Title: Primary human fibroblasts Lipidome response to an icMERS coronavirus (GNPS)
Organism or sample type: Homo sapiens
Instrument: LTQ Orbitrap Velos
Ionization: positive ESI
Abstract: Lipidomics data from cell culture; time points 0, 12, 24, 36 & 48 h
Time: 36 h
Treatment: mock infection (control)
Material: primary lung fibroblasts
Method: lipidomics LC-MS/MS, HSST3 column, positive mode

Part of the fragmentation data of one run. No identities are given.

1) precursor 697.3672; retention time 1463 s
102.128 : 5, 283.262 : 9, 309.277 : 3, 376.259 : 4, 393.086 : 3, 525.178 : 20, 581.241 : 100, 582.252 : 3, 637.304 : 28, 659.287 : 15

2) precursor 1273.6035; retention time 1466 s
469.177 : 2, 525.235 : 17, 581.320 : 43, 637.371 : 100, 638.261 : 3

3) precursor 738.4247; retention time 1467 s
283.254 : 10, 637.442 : 43, 659.450 : 5, 693.655 : 9, 697.464 : 6, 702.648 : 5, 719.833 : 8, 720.585 : 31, 721.535 : 18, 738.426 : 100

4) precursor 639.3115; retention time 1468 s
337.023 : 3, 338.027 : 3, 393.086 : 4, 394.089 : 7, 395.092 : 7, 526.183 : 13, 527.186 : 28, 582.245 : 21, 583.248 : 100, 639.311 : 17

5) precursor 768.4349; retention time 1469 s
311.344 : 25, 627.712 : 93, 637.463 : 33, 699.493 : 22, 729.415 : 48, 733.441 : 69, 736.530 : 30, 750.547 : 100, 751.662 : 59, 760.061 : 33

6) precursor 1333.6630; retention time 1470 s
696.540 : 72, 698.296 : 67, 743.543 : 25, 938.771 : 28, 1032.063 : 29, 1275.729 : 38, 1276.617 : 89, 1293.849 : 71, 1298.158 : 66, 1311.579 : 100

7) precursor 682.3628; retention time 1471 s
147.117 : 3, 239.046 : 3, 295.108 : 2, 337.023 : 15, 393.085 : 24, 469.116 : 7, 525.179 : 47, 581.241 : 100, 637.303 : 11

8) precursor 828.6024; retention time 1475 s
309.285 : 45, 353.303 : 4, 441.384 : 4, 811.638 : 100, 812.362 : 3

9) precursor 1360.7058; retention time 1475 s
723.437 : 50, 724.558 : 30, 829.740 : 25, 1042.558 : 100, 1139.839 : 24, 1212.536 : 51, 1242.881 : 36, 1275.930 : 70, 1312.962 : 37, 1332.751 : 50

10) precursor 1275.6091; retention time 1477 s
470.167 : 3, 525.240 : 16, 526.253 : 21, 527.349 : 6, 581.318 : 32, 582.325 : 36, 583.341 : 26, 637.375 : 62, 638.429 : 100, 639.396 : 77

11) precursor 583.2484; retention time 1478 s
470.421 : 5, 525.705 : 33, 526.380 : 100, 527.116 : 31

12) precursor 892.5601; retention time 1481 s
184.073 : 3, 256.263 : 18, 337.025 : 2, 393.086 : 5, 525.178 : 21, 581.242 : 100, 637.304 : 37, 659.281 : 4, 660.288 : 3

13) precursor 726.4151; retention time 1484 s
184.128 : 24, 637.369 : 98, 666.611 : 34, 677.594 : 85, 692.580 : 83, 694.593 : 40, 699.408 : 85, 707.565 : 32, 708.595 : 100, 709.627 : 89

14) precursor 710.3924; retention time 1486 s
283.270 : 18, 525.458 : 5, 637.355 : 21, 653.517 : 3, 675.599 : 4, 691.788 : 5, 692.795 : 11, 693.572 : 100, 701.353 : 6

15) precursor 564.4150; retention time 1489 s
480.440 : 100, 481.501 : 3, 508.417 : 42, 546.514 : 5

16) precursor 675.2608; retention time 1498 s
184.073 : 100, 185.077 : 5

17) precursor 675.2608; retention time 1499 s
184.085 : 77, 562.702 : 30, 563.536 : 41, 615.443 : 32, 617.611 : 60, 656.630 : 31, 657.578 : 100, 658.595 : 49, 666.547 : 31, 667.148 : 46

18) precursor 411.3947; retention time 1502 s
299.225 : 9, 323.267 : 10, 351.281 : 14, 355.301 : 23, 365.450 : 10, 369.287 : 12, 375.396 : 10, 393.353 : 100, 394.449 : 22, 411.400 : 96

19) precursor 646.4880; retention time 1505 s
422.380 : 4, 475.512 : 11, 492.473 : 7, 517.474 : 7, 518.518 : 11, 534.505 : 100, 541.540 : 12, 574.530 : 4, 599.584 : 19, 631.550 : 21

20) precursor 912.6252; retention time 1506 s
227.162 : 100, 309.386 : 20, 359.377 : 3, 431.345 : 4, 487.381 : 6, 531.451 : 3, 613.565 : 3, 825.695 : 3, 894.974 : 11, 895.727 : 100

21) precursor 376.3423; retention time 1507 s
83.080 : 12, 85.097 : 7, 95.067 : 4, 111.141 : 4, 113.058 : 33, 125.131 : 4, 131.009 : 100, 191.220 : 4, 341.284 : 4, 359.305 : 6

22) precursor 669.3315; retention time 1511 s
181.026 : 17, 245.094 : 7, 283.109 : 12, 313.120 : 29, 369.183 : 100, 383.198 : 3, 501.143 : 3, 557.206 : 54, 613.269 : 100, 669.331 : 49

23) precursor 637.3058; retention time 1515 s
337.023 : 6, 393.086 : 16, 469.117 : 5, 525.180 : 37, 581.241 : 100, 637.304 : 15

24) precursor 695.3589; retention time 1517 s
184.052 : 14, 311.361 : 16, 635.415 : 47, 637.544 : 19, 639.444 : 22, 662.834 : 13, 676.669 : 15, 677.594 : 100, 678.558 : 45, 687.106 : 32

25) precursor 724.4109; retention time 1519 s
309.273 : 100, 310.318 : 70, 637.634 : 24, 661.449 : 21, 664.605 : 24, 665.512 : 29, 666.551 : 23, 705.830 : 20, 706.634 : 67, 707.570 : 48

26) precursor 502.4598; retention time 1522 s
140.112 : 5, 251.189 : 3, 363.359 : 44, 389.472 : 9, 390.376 : 100, 391.001 : 4, 485.414 : 3

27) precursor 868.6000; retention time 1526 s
199.223 : 6, 227.171 : 100, 227.823 : 7, 309.276 : 16, 487.282 : 5, 531.437 : 4, 683.703 : 7, 781.626 : 5, 850.838 : 12, 851.687 : 83

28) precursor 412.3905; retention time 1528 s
269.291 : 12, 273.245 : 14, 287.218 : 16, 350.409 : 33, 354.279 : 24, 357.272 : 45, 367.266 : 40, 394.419 : 17, 395.359 : 100, 396.354 : 20

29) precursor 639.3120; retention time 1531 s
337.023 : 3, 393.086 : 5, 394.089 : 8, 395.091 : 7, 471.122 : 3, 526.183 : 15, 527.185 : 29, 582.245 : 22, 583.248 : 100, 639.311 : 19

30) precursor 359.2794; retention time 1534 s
135.049 : 17, 233.157 : 21, 247.176 : 25, 268.330 : 34, 285.280 : 10, 299.328 : 19, 301.309 : 18, 303.247 : 25, 341.417 : 100, 342.393 : 11

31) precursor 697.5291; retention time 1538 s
102.128 : 2, 133.086 : 14, 134.089 : 3, 177.112 : 3, 309.279 : 85, 310.282 : 100

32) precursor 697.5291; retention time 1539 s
309.315 : 29, 310.303 : 22, 679.621 : 48, 680.595 : 100, 681.277 : 3

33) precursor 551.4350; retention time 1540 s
104.107 : 11, 105.110 : 2, 184.073 : 23, 185.077 : 5, 295.194 : 98, 313.205 : 100, 331.215 : 6, 533.380 : 2

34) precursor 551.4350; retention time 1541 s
184.066 : 3, 295.185 : 100, 295.805 : 6, 313.213 : 3, 532.478 : 5, 533.468 : 18

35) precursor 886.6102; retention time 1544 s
235.147 : 2, 309.316 : 100, 335.337 : 5, 353.351 : 8, 441.414 : 5, 750.624 : 3, 868.764 : 4, 869.656 : 13

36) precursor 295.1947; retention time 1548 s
95.124 : 7, 97.087 : 12, 111.137 : 11, 113.129 : 7, 123.112 : 7, 151.127 : 14, 165.192 : 11, 179.227 : 11, 239.214 : 8, 277.305 : 100

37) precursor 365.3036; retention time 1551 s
97.061 : 7, 123.143 : 8, 253.225 : 9, 305.308 : 5, 307.323 : 12, 309.252 : 16, 319.316 : 5, 329.384 : 15, 347.360 : 100, 348.390 : 12

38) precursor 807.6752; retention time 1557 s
142.949 : 7, 146.983 : 9, 184.073 : 100, 185.077 : 9, 351.298 : 4, 463.221 : 5, 466.238 : 5, 500.960 : 5, 662.306 : 4, 720.460 : 29

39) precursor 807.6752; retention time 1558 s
551.481 : 32, 695.665 : 13, 709.779 : 11, 719.564 : 10, 720.532 : 57, 747.691 : 12, 748.592 : 25, 749.703 : 11, 789.600 : 39, 807.677 : 100

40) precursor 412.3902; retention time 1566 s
155.165 : 8, 352.338 : 13, 354.330 : 8, 356.281 : 18, 376.449 : 10, 377.449 : 8, 393.696 : 14, 394.411 : 100, 395.358 : 40, 412.391 : 59

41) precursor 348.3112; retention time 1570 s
133.116 : 17, 134.118 : 12, 151.056 : 90, 152.106 : 32, 285.148 : 10, 289.272 : 10, 313.187 : 16, 320.370 : 17, 330.350 : 100, 331.303 : 75

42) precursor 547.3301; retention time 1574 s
104.107 : 64, 105.110 : 12, 109.101 : 3, 123.116 : 4, 133.086 : 3, 146.981 : 13, 342.307 : 5, 487.279 : 44, 487.411 : 4, 488.281 : 100

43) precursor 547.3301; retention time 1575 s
377.423 : 9, 487.435 : 53, 488.469 : 51, 489.469 : 31, 501.603 : 12, 511.517 : 19, 515.491 : 13, 528.692 : 15, 529.536 : 100, 530.522 : 56

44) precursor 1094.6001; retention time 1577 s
341.248 : 12, 493.348 : 48, 569.382 : 3, 609.440 : 3, 625.448 : 56, 777.460 : 100, 853.564 : 5, 908.994 : 4, 909.616 : 70, 1077.824 : 3

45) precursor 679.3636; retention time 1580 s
184.073 : 100, 185.077 : 11, 567.396 : 2, 647.495 : 4

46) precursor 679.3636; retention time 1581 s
184.017 : 100, 184.988 : 9, 309.378 : 9, 567.504 : 32, 619.383 : 10, 621.487 : 16, 647.622 : 20, 660.802 : 10, 661.611 : 56, 662.536 : 32

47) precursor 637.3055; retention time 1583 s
337.024 : 6, 393.086 : 15, 469.117 : 4, 525.180 : 35, 581.242 : 100, 637.304 : 14

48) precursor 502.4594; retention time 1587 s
140.082 : 6, 251.288 : 3, 363.379 : 46, 389.403 : 7, 390.368 : 100, 391.230 : 4, 484.468 : 7, 485.410 : 13

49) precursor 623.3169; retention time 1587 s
433.153 : 2, 434.157 : 3, 435.159 : 3, 565.247 : 2, 566.250 : 16, 567.253 : 29, 623.315 : 100

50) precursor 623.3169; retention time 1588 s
565.330 : 9, 566.355 : 67, 567.356 : 100, 605.616 : 3

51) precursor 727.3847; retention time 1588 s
146.982 : 6, 184.073 : 36, 185.077 : 3, 369.182 : 30, 543.399 : 4, 544.404 : 8, 557.205 : 12, 613.268 : 83, 643.290 : 3, 669.330 : 100

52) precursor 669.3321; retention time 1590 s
181.026 : 11, 245.094 : 4, 283.109 : 3, 301.156 : 8, 313.120 : 8, 369.182 : 72, 501.144 : 4, 557.206 : 34, 613.269 : 100, 669.331 : 44

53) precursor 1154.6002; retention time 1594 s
849.656 : 41, 939.866 : 55, 960.800 : 40, 1010.701 : 41, 1015.766 : 45, 1067.879 : 64, 1069.857 : 41, 1086.729 : 40, 1107.807 : 52, 1137.484 : 100

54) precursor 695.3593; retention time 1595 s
372.306 : 28, 506.508 : 21, 621.460 : 51, 635.391 : 61, 636.863 : 23, 637.578 : 33, 660.700 : 24, 676.708 : 18, 677.590 : 100, 678.568 : 35

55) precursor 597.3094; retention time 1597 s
479.311 : 4, 512.651 : 3, 521.609 : 4, 537.545 : 7, 539.536 : 6, 541.378 : 13, 543.600 : 3, 578.659 : 8, 579.550 : 18, 580.542 : 100

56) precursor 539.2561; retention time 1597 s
107.049 : 39, 117.070 : 3, 131.049 : 4, 131.085 : 12, 133.065 : 4, 145.065 : 4, 159.080 : 100, 175.015 : 25, 184.073 : 4, 231.078 : 14

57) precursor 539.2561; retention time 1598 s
131.021 : 3, 159.028 : 33, 174.987 : 11, 231.023 : 30, 253.118 : 16, 483.235 : 100, 506.150 : 8, 520.479 : 8, 521.459 : 10, 522.211 : 20

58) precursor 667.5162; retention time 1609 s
184.073 : 11, 229.144 : 5, 309.278 : 6, 376.252 : 3, 403.482 : 2, 496.353 : 31, 524.346 : 9, 580.410 : 100, 622.315 : 6, 667.516 : 35

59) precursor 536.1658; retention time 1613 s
149.045 : 51, 167.055 : 16, 221.084 : 11, 223.063 : 10, 281.051 : 60, 299.061 : 100, 341.017 : 8, 344.976 : 20, 359.028 : 16, 415.036 : 46

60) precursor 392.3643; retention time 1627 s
149.020 : 10, 149.985 : 5, 262.128 : 6, 279.206 : 4, 280.213 : 15, 308.304 : 12, 334.339 : 5, 336.311 : 6, 374.261 : 100, 375.201 : 16

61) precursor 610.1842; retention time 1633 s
149.045 : 16, 221.084 : 25, 239.094 : 15, 281.051 : 11, 285.009 : 28, 299.061 : 21, 355.069 : 100, 400.984 : 11, 415.036 : 10, 418.995 : 7

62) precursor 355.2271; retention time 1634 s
109.101 : 4, 285.009 : 26, 295.299 : 4, 299.164 : 7, 312.326 : 13, 313.329 : 5, 326.341 : 100, 327.345 : 43, 336.326 : 4, 355.226 : 72

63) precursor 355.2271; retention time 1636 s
267.138 : 12, 295.226 : 13, 299.159 : 100, 313.340 : 5, 319.308 : 8, 326.374 : 75, 327.355 : 35, 336.348 : 22, 337.302 : 50, 338.328 : 7

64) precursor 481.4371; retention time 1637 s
393.358 : 14, 407.479 : 8, 421.287 : 22, 423.408 : 41, 425.429 : 7, 435.447 : 8, 445.418 : 11, 449.376 : 8, 463.465 : 100, 464.442 : 14

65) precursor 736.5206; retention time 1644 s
171.123 : 36, 227.158 : 100, 227.760 : 7, 371.291 : 3, 551.607 : 4, 654.475 : 12, 677.518 : 6, 678.676 : 4, 718.731 : 16, 719.588 : 94

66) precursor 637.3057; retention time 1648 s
337.024 : 6, 393.086 : 16, 469.117 : 4, 525.180 : 37, 581.242 : 100, 637.303 : 14

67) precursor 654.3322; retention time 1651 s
542.657 : 8, 580.525 : 4, 581.516 : 5, 596.584 : 30, 597.695 : 5, 598.492 : 5, 622.589 : 3, 635.413 : 3, 636.671 : 24, 637.444 : 100

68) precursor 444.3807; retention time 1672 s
325.393 : 18, 384.356 : 9, 386.438 : 13, 387.385 : 9, 388.339 : 17, 398.441 : 10, 408.438 : 12, 409.371 : 17, 426.366 : 100, 427.371 : 70

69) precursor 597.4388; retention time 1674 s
283.293 : 19, 509.504 : 9, 537.477 : 11, 539.527 : 9, 541.397 : 13, 553.367 : 10, 565.482 : 14, 569.533 : 11, 579.482 : 100, 580.547 : 94

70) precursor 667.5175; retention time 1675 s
103.039 : 35, 104.042 : 3, 147.065 : 3, 184.073 : 3, 309.278 : 80, 310.282 : 100, 496.352 : 43, 580.410 : 36

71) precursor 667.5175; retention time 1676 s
309.317 : 17, 310.334 : 23, 555.536 : 2, 580.525 : 100, 581.482 : 2, 607.613 : 2, 649.660 : 7, 650.641 : 3

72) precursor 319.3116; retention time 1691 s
149.135 : 8, 151.156 : 15, 175.093 : 9, 179.120 : 10, 189.164 : 8, 193.096 : 14, 207.096 : 12, 249.206 : 11, 273.250 : 18, 301.300 : 100

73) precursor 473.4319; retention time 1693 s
287.001 : 7, 347.280 : 8, 389.384 : 11, 413.098 : 8, 415.370 : 12, 417.288 : 69, 429.365 : 8, 455.352 : 81, 456.334 : 43, 473.427 : 100

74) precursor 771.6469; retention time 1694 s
184.042 : 22, 489.397 : 30, 697.394 : 23, 712.642 : 44, 713.609 : 37, 727.323 : 21, 735.651 : 40, 739.781 : 33, 753.654 : 94, 754.667 : 100

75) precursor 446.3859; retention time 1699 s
320.221 : 4, 346.285 : 12, 383.430 : 3, 390.341 : 6, 411.121 : 6, 428.452 : 39, 429.367 : 35, 430.146 : 100, 437.820 : 24, 446.386 : 57

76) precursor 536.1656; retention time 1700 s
149.045 : 51, 167.055 : 16, 221.084 : 10, 223.063 : 11, 281.051 : 61, 299.062 : 100, 341.018 : 8, 344.976 : 21, 359.028 : 16, 415.036 : 47

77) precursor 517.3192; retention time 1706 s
311.348 : 19, 377.309 : 18, 391.205 : 23, 443.462 : 12, 457.448 : 12, 459.525 : 20, 461.292 : 21, 499.464 : 100, 500.471 : 14, 508.967 : 12

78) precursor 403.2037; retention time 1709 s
291.157 : 5, 300.365 : 2, 329.288 : 4, 347.209 : 100, 385.388 : 14, 386.389 : 3

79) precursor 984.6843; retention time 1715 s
199.077 : 22, 227.140 : 100, 271.223 : 3, 331.212 : 6, 359.063 : 4, 459.362 : 5, 487.420 : 3, 741.707 : 3, 967.624 : 55, 968.478 : 4

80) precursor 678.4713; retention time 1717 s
184.008 : 100, 227.142 : 12, 524.564 : 2, 618.500 : 3, 620.689 : 2, 660.612 : 9, 661.522 : 24, 670.075 : 24

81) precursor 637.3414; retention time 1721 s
165.031 : 14, 241.062 : 7, 297.125 : 12, 353.188 : 98, 393.086 : 7, 525.163 : 10, 525.225 : 21, 581.211 : 20, 581.287 : 85, 637.344 : 100

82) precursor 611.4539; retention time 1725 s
149.045 : 13, 221.084 : 20, 239.094 : 14, 285.009 : 13, 299.061 : 14, 300.062 : 13, 309.278 : 12, 355.069 : 70, 356.070 : 100, 416.036 : 12

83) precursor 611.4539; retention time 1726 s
282.012 : 4, 355.091 : 56, 356.083 : 75, 357.068 : 10, 372.133 : 5, 553.563 : 4, 578.114 : 7, 593.587 : 11, 594.517 : 100, 595.560 : 5

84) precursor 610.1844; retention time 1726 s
149.045 : 19, 221.084 : 29, 239.095 : 19, 281.051 : 15, 285.009 : 38, 299.061 : 25, 355.070 : 100, 400.984 : 13, 415.036 : 9, 418.995 : 9

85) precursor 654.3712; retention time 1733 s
297.281 : 7, 582.305 : 18, 595.605 : 18, 596.496 : 12, 597.430 : 36, 598.383 : 100, 599.440 : 8, 622.481 : 7, 636.539 : 16, 637.447 : 65

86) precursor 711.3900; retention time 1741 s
613.733 : 8, 637.541 : 30, 638.537 : 17, 651.412 : 14, 653.425 : 100, 655.413 : 8, 679.332 : 9, 692.746 : 11, 693.584 : 30, 694.658 : 13

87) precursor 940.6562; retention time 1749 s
199.075 : 41, 227.150 : 100, 459.438 : 4, 487.403 : 6, 531.367 : 5, 566.200 : 30, 853.751 : 5, 856.602 : 5, 922.882 : 11, 923.732 : 46

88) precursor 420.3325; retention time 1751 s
285.288 : 31, 347.338 : 8, 364.221 : 4, 374.411 : 3, 384.469 : 3, 385.348 : 5, 401.399 : 4, 402.428 : 36, 403.310 : 100, 404.003 : 3

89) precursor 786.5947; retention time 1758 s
133.086 : 11, 184.073 : 49, 207.998 : 2, 311.294 : 100

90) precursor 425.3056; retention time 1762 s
267.164 : 32, 323.239 : 71, 341.255 : 15, 351.392 : 16, 369.233 : 72, 381.354 : 27, 397.323 : 12, 406.460 : 10, 407.425 : 100, 408.429 : 12

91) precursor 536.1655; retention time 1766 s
149.045 : 50, 167.055 : 15, 221.084 : 11, 223.063 : 9, 281.051 : 56, 299.061 : 100, 341.017 : 8, 344.976 : 20, 359.028 : 15, 415.036 : 48

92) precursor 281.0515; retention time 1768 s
109.070 : 15, 111.130 : 12, 123.047 : 18, 137.177 : 12, 168.792 : 17, 207.098 : 23, 224.801 : 58, 235.243 : 17, 245.239 : 16, 263.234 : 100

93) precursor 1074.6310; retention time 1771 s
265.223 : 13, 549.484 : 19, 805.541 : 20, 827.626 : 10, 833.703 : 100, 926.980 : 14, 984.224 : 10, 988.575 : 12, 989.588 : 19, 1039.982 : 10

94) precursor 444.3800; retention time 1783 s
109.101 : 41, 135.079 : 9, 205.121 : 8, 296.331 : 29, 300.326 : 100, 311.294 : 74, 318.206 : 18, 386.363 : 18, 388.209 : 29, 426.430 : 74

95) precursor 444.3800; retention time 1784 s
223.260 : 17, 224.204 : 14, 300.325 : 54, 311.262 : 27, 318.280 : 26, 386.367 : 35, 387.319 : 11, 388.312 : 34, 426.452 : 100, 427.426 : 35

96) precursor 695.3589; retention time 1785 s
311.363 : 21, 537.514 : 10, 593.506 : 39, 597.604 : 12, 635.563 : 27, 637.614 : 25, 639.516 : 25, 677.379 : 100, 678.560 : 66, 680.856 : 19

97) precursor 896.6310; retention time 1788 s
199.135 : 63, 227.182 : 100, 227.941 : 4, 459.416 : 5, 487.477 : 5, 531.441 : 5, 711.755 : 5, 809.646 : 6, 878.797 : 10, 879.748 : 47

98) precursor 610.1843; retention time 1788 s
149.045 : 20, 221.084 : 30, 239.094 : 18, 281.051 : 15, 285.009 : 40, 299.061 : 24, 355.069 : 100, 400.984 : 12, 415.036 : 9, 418.994 : 10

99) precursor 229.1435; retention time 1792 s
169.203 : 2, 170.203 : 2, 176.115 : 29, 193.243 : 3, 194.201 : 82, 211.224 : 26, 212.202 : 100, 213.171 : 2

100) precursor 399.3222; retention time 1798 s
129.060 : 12, 199.207 : 11, 255.211 : 89, 273.300 : 30, 299.231 : 100, 315.251 : 11, 343.277 : 48, 371.316 : 26, 381.343 : 78, 382.324 : 49
